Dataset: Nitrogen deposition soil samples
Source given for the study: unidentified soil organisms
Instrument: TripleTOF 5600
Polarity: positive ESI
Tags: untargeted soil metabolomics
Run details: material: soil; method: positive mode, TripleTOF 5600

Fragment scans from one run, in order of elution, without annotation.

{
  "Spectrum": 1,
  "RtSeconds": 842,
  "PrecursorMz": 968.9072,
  "mass_to_charge": [384.3227, 386.3408, 401.3471, 403.3665, 666.6045, 667.6131, 668.6213, 739.5529, 739.5757, 951.8817],
  "height": [10, 19, 8, 19, 17, 100, 16, 14, 22, 61]
}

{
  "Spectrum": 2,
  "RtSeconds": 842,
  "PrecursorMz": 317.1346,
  "mass_to_charge": [69.0724, 83.0913, 106.0912, 115.0535, 180.8881, 299.1461],
  "height": [77, 34, 77, 60, 100, 64]
}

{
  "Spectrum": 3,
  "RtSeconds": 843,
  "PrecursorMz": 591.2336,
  "mass_to_charge": [111.0456, 133.0863, 173.0817, 304.2614, 346.3130, 374.1819, 388.3506, 455.2455, 574.2931, 591.2323],
  "height": [4, 5, 7, 12, 8, 7, 8, 4, 46, 100]
}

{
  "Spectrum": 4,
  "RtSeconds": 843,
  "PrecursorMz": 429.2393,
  "mass_to_charge": [103.1311, 105.0687, 387.2399],
  "height": [26, 39, 100]
}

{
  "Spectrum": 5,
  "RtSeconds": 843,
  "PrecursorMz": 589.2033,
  "mass_to_charge": [217.1090, 395.1773],
  "height": [6, 100]
}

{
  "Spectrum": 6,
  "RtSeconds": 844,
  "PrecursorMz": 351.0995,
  "mass_to_charge": [351.0927, 351.1068],
  "height": [68, 100]
}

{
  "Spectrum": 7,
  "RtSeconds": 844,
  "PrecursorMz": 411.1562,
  "mass_to_charge": [80.0508, 89.0588, 147.0799, 217.0214, 217.1109, 248.2063, 290.2487, 353.1357, 394.3206, 411.1545],
  "height": [2, 1, 1, 8, 3, 2, 5, 6, 2, 100]
}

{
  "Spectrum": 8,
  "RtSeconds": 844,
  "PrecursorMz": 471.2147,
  "mass_to_charge": [80.0505, 81.0519, 133.0812, 335.1180, 353.1257, 413.1727, 413.2227, 413.2718, 454.3345, 471.2201],
  "height": [9, 1, 4, 22, 5, 4, 11, 5, 12, 100]
}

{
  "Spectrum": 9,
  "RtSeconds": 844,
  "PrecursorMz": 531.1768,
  "mass_to_charge": [395.1793, 395.1945, 411.1526, 485.2862, 531.1730],
  "height": [11, 4, 6, 4, 100]
}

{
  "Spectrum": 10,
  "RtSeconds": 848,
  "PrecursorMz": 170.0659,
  "mass_to_charge": [66.0208, 68.9837, 86.9933, 110.0087],
  "height": [12, 100, 32, 17]
}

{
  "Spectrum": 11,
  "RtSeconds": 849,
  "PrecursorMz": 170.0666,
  "mass_to_charge": [66.0220, 68.9837, 84.9609, 86.9938, 110.0091, 140.9150],
  "height": [9, 100, 4, 31, 20, 4]
}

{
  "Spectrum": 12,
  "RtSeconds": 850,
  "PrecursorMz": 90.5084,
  "mass_to_charge": [40.0221, 41.0288, 49.9876, 56.9669, 57.9361, 83.9375, 84.9448],
  "height": [4, 4, 5, 8, 100, 17, 4]
}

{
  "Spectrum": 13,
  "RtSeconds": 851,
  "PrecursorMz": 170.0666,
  "mass_to_charge": [56.9690, 66.0205, 68.9834, 84.9617, 86.9927, 87.9694, 96.9384, 110.0088, 128.9519, 129.0388],
  "height": [4, 10, 100, 7, 32, 13, 10, 17, 4, 6]
}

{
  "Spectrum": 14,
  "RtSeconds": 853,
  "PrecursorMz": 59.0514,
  "mass_to_charge": [41.0403, 42.0134, 43.0206, 51.9920, 59.0497],
  "height": [4, 18, 100, 5, 4]
}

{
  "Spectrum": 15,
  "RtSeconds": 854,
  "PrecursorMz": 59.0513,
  "mass_to_charge": [41.0411, 42.0138, 43.0205, 44.0299],
  "height": [6, 20, 100, 4]
}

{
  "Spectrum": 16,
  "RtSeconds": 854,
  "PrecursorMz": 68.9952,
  "mass_to_charge": [40.0252, 54.0031, 55.9371],
  "height": [3, 4, 100]
}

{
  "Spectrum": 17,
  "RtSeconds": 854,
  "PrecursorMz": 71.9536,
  "mass_to_charge": [42.0388, 55.9592, 71.9533],
  "height": [7, 28, 100]
}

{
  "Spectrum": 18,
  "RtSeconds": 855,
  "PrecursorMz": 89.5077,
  "mass_to_charge": [55.9365, 71.9289, 72.9383, 81.9376],
  "height": [31, 3, 13, 100]
}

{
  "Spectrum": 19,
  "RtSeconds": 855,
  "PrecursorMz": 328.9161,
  "mass_to_charge": [84.9582, 98.9836, 143.8561, 154.8968, 156.8645, 171.8622, 172.8607, 202.8648, 202.8793, 246.8626],
  "height": [8, 33, 5, 11, 17, 6, 100, 5, 6, 83]
}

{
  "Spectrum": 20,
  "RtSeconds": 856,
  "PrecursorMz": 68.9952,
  "mass_to_charge": [55.9361],
  "height": [100]
}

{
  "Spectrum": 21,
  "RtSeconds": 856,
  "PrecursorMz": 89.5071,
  "mass_to_charge": [55.9359, 71.9317, 72.9376, 81.9382],
  "height": [28, 7, 8, 100]
}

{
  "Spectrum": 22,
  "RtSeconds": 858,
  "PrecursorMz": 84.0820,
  "mass_to_charge": [40.0235, 41.0423, 42.0374, 43.0571, 57.9366],
  "height": [3, 33, 100, 15, 24]
}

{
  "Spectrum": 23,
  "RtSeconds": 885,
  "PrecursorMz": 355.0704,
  "mass_to_charge": [73.0487, 84.9606, 152.0633, 165.0719, 172.8653, 178.0731, 236.8394, 236.8535, 250.9626, 267.0060],
  "height": [76, 22, 6, 12, 25, 19, 14, 7, 37, 100]
}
